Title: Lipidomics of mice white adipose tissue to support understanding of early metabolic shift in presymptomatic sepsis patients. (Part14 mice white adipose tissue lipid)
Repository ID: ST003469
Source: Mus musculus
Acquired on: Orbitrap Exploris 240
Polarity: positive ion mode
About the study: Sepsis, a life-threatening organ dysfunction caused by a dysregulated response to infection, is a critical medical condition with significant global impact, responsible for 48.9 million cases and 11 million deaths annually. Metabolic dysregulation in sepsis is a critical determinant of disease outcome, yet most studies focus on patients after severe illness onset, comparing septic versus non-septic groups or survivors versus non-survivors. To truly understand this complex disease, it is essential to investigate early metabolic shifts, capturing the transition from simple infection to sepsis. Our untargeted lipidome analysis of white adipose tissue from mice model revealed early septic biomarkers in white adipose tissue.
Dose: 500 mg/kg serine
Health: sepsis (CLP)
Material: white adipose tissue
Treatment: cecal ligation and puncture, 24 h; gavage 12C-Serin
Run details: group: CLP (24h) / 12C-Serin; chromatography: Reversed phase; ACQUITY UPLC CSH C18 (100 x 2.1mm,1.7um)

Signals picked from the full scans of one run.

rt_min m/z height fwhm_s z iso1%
16.09 841.668 4.7e6 4 1 48
16.10 876.799 3.1e7 5 1 58
16.10 862.786 1.0e7 4 1 57
16.11 820.739 1.1e8 4 1 60
16.11 851.710 2.4e7 5 1 61
16.11 867.684 9.6e6 5 1 58
16.13 888.801 2.9e7 5 1 62
16.14 846.754 5.6e8 4 1 58
16.14 902.817 1.2e8 5 1 62
16.16 877.726 2.8e7 7 1 53
16.16 893.699 1.2e7 8 1 60
16.17 872.770 1.1e9 5 1 62
16.17 928.832 2.1e8 5 1 65
16.17 914.817 3.8e7 7 1 56
16.17 943.849 3.6e6 6 1 30
16.18 202.078 2.2e7 6 1 10
16.18 203.086 5.0e6 5 - -
16.18 913.797 3.2e6 5 - -
16.19 898.786 1.1e9 4 1 62
16.19 954.848 1.9e8 4 1 68
16.19 926.816 3.8e7 5 1 69
16.19 924.801 2.4e7 6 - -
16.19 939.811 3.2e6 3 - -
16.20 940.833 3.4e7 5 1 71
16.20 968.864 3.9e6 5 1 70
16.20 982.881 3.3e6 5 1 66
16.21 903.741 2.8e7 6 1 59
16.21 919.716 1.3e7 5 1 58
16.22 925.805 1.4e7 7 - -
16.22 922.784 5.5e6 4 - -
16.25 980.863 3.6e6 5 1 70
16.28 834.755 9.7e6 5 1 58
16.28 890.816 4.5e6 5 1 60
16.28 839.710 3.2e6 5 1 58
16.29 860.770 2.6e7 4 1 59
16.29 916.832 1.1e7 5 1 66
16.29 881.700 3.8e6 5 1 60
16.30 886.786 1.8e7 5 1 60
16.30 865.726 8.0e6 5 1 61
16.30 943.852 4.7e6 5 1 40
